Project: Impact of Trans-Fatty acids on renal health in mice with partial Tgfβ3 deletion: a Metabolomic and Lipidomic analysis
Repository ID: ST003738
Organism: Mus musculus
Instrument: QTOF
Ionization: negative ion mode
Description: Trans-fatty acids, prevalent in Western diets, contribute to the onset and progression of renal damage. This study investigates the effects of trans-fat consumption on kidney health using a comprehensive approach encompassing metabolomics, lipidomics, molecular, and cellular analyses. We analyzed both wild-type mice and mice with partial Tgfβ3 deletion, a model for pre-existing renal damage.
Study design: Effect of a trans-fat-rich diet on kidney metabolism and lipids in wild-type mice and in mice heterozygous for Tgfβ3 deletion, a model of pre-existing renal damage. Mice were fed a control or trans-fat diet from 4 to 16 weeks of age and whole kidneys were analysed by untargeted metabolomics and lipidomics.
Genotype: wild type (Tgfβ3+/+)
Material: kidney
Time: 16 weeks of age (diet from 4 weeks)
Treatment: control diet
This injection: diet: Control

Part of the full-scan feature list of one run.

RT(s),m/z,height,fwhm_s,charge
1054,664.589,2.8e4,12,1
1056,728.559,6.8e3,19,1
1057,888.624,2.5e4,16,1
1060,858.458,4.1e3,9,1
1061,848.429,6.0e3,10,1
1061,858.623,4.7e3,48,-
1064,876.623,4.2e3,14,1
1066,790.401,5.2e3,10,1
1067,800.429,7.2e3,21,1
1067,781.504,6.1e3,21,1
1069,690.604,3.0e4,13,1
1070,814.401,8.6e3,18,1
1070,789.526,8.0e3,15,1
1071,834.458,1.3e4,14,1
1071,779.502,9.1e3,16,1
1071,810.454,7.7e3,17,1
1072,824.429,1.6e4,16,1
1072,805.505,1.2e4,14,1
1072,843.659,9.1e3,27,1
1072,820.479,5.7e3,14,1
1074,854.672,5.4e3,14,-
1076,1050.150,4.1e3,183,1
1082,831.661,1.1e5,23,1
1082,899.646,9.3e3,28,1
1090,906.634,4.0e4,16,1
1099,678.604,8.2e3,12,1
1104,826.445,4.7e3,14,1
1107,666.605,3.0e4,11,1
1107,765.521,8.7e3,11,1
1107,755.492,3.8e3,11,1
1116,890.639,1.3e4,16,1
1117,309.963,9.9e3,484,-
1118,925.662,9.0e3,57,1
1119,857.677,1.1e5,51,1
1121,856.686,9.9e3,11,-
1130,264.966,5.6e3,477,-
1132,532.020,5.6e3,289,-
1134,606.039,4.2e3,292,-
1136,845.675,1.9e4,44,1
1142,692.621,7.2e4,11,1
1142,791.537,1.7e4,12,1
1142,781.507,7.8e3,12,1
1142,682.592,3.8e3,12,1
1143,709.609,4.7e3,11,1
1147,712.646,4.1e3,12,1
1149,680.620,9.6e3,11,1
1149,385.981,4.9e3,293,-
1160,281.008,4.1e3,95,-
1161,383.982,3.0e4,407,-
1161,373.954,9.9e3,279,1
1162,355.029,4.4e3,233,-
1163,254.937,3.9e3,289,-
1166,338.984,7.5e3,455,-
1167,458.002,9.3e3,290,-
1176,384.983,8.3e3,293,-
1179,928.681,4.3e3,43,-
1180,859.692,8.2e4,35,-
1180,861.697,1.0e4,41,-
1182,927.677,7.4e3,44,-
1183,860.695,3.9e4,38,-
1190,694.636,6.0e4,10,1
1190,793.552,1.3e4,10,1
1190,783.523,5.7e3,11,1
1209,180.974,4.0e3,29,-
1220,299.935,3.8e3,284,-
1228,375.951,4.6e3,273,-
1229,328.956,4.0e3,277,-
1237,180.973,4.0e3,5,-
1260,294.994,5.3e3,292,-
1261,100.933,2.1e4,797,-
1270,220.976,4.9e3,472,-
1316,173.871,6.4e3,699,-
1326,235.943,7.2e3,323,-
1334,217.861,9.0e3,700,-
1337,218.869,5.6e3,705,-
1345,129.881,5.5e3,683,-
1348,194.989,4.1e3,109,-
1351,100.953,4.1e3,67,-
1352,235.942,6.7e3,13,-
1357,228.990,5.2e3,141,-
1358,307.856,1.3e4,707,-
1359,130.993,2.7e4,176,-
1361,381.983,5.1e3,193,-
1363,331.983,3.9e3,114,-
1364,230.986,4.5e4,137,-
1364,342.980,5.5e3,124,-
1366,430.973,4.7e4,114,1
1366,480.970,4.2e4,111,1
1366,392.976,4.9e3,122,-
1366,442.973,4.7e3,80,-
1367,292.983,6.3e3,143,-
1367,494.969,5.9e3,107,-
1367,242.986,5.6e3,134,-
1368,330.980,5.2e4,125,-
1368,380.977,5.1e4,116,-
1368,580.964,2.9e4,116,-
1368,180.989,2.3e4,161,-
1368,630.960,2.0e4,138,-
1368,644.959,1.8e4,110,1
1368,594.963,1.4e4,117,-
1368,544.966,9.2e3,112,-
1369,280.983,4.2e4,131,1
1369,530.967,3.7e4,105,1
1369,156.996,9.6e3,163,-
1371,694.956,2.1e4,132,1
1371,581.967,3.8e3,103,-
1383,744.952,1.9e4,316,1
1385,680.957,1.5e4,332,-
1387,100.953,3.9e3,29,-
1427,100.953,3.9e3,32,-
1432,180.974,4.4e3,26,-
1448,176.950,5.6e3,756,-
1456,730.953,9.6e3,582,-
1471,180.973,4.7e3,15,-
1489,180.974,4.4e3,8,-
1513,844.945,1.3e4,556,-
1515,180.973,5.5e3,48,-
1522,131.952,4.1e3,769,-
1533,92.920,7.3e3,698,-
1536,160.990,5.9e3,757,-
1559,145.931,2.4e4,790,-
1559,780.950,6.5e3,548,-
1564,101.941,2.8e4,802,-
1564,93.909,6.0e3,521,-
1586,249.978,6.7e3,787,-
1612,125.873,2.3e4,482,-
1614,91.912,1.4e4,757,-
1619,127.870,1.5e4,483,-
1634,128.877,4.8e3,712,-
1641,126.881,6.5e3,608,-
1716,406.861,4.1e3,690,-
1723,135.902,5.2e3,719,-
1744,262.859,5.5e3,711,-
1762,263.866,3.8e3,695,-
1809,174.878,4.4e3,707,-
1820,328.956,4.2e3,272,-
1824,420.842,5.8e3,717,-
1827,352.855,1.1e4,712,-
1844,373.953,8.7e3,289,1
1851,294.994,4.7e3,294,-
1852,338.985,5.9e3,303,-
1856,383.982,2.2e4,302,-
1860,458.001,5.8e3,299,-
1861,384.983,6.2e3,301,-
1863,375.951,4.2e3,275,-
1870,204.981,5.6e3,821,-
1883,136.984,7.4e3,333,-
1886,338.873,9.8e3,701,-
1896,117.000,5.4e3,706,-
1899,180.974,8.7e3,308,-
1930,235.928,1.4e4,774,-
1930,248.962,4.9e3,52,-
1931,316.948,3.9e3,38,-
1939,967.002,1.7e4,1221,-
1946,394.891,8.0e3,77,-
1947,966.001,9.0e4,1215,-
1950,340.857,4.5e3,31,1
1950,328.903,4.0e3,34,-
1956,472.833,4.7e3,25,-
1958,190.929,5.2e4,560,1
1958,336.859,8.5e3,17,1
1958,258.916,5.8e3,147,-
1960,102.975,4.4e3,611,-
1961,121.030,1.8e4,8,1
1961,93.035,6.6e3,9,-
1961,92.027,6.1e3,8,-
1961,317.082,4.4e3,9,-
1962,197.061,6.0e3,8,-
1963,320.886,2.0e4,14,1
1963,213.056,1.7e4,8,1
1963,288.936,6.4e3,6,-
1964,174.956,6.9e4,11,1
1964,130.966,3.9e4,8,-
1964,304.913,1.9e4,5,1
1964,136.984,6.1e3,12,-
1964,409.108,6.0e3,8,1
1964,242.943,5.5e3,22,-
1965,180.974,7.4e3,9,-
1965,99.926,3.8e3,18,-
1966,289.087,1.6e4,9,1
1966,347.093,8.6e3,8,1
1968,127.870,1.1e4,10,-
1968,126.881,6.4e3,11,-
1968,217.861,5.1e3,13,-
1969,125.873,1.6e4,9,-
1969,383.982,7.3e3,9,1
1969,307.856,7.3e3,16,-
1969,352.854,6.6e3,14,1
1969,338.871,6.1e3,12,1
1969,128.878,4.6e3,14,-
1969,173.871,3.8e3,14,-
1970,96.960,5.2e3,15,-
1972,112.986,1.5e4,824,-
1975,494.969,4.1e3,44,-
1977,326.903,6.5e3,41,1
1985,805.985,3.8e3,1099,-
1986,328.903,3.9e3,36,-
1987,396.892,4.1e3,34,-
1988,340.857,4.9e3,37,-
1989,102.934,2.0e4,40,1
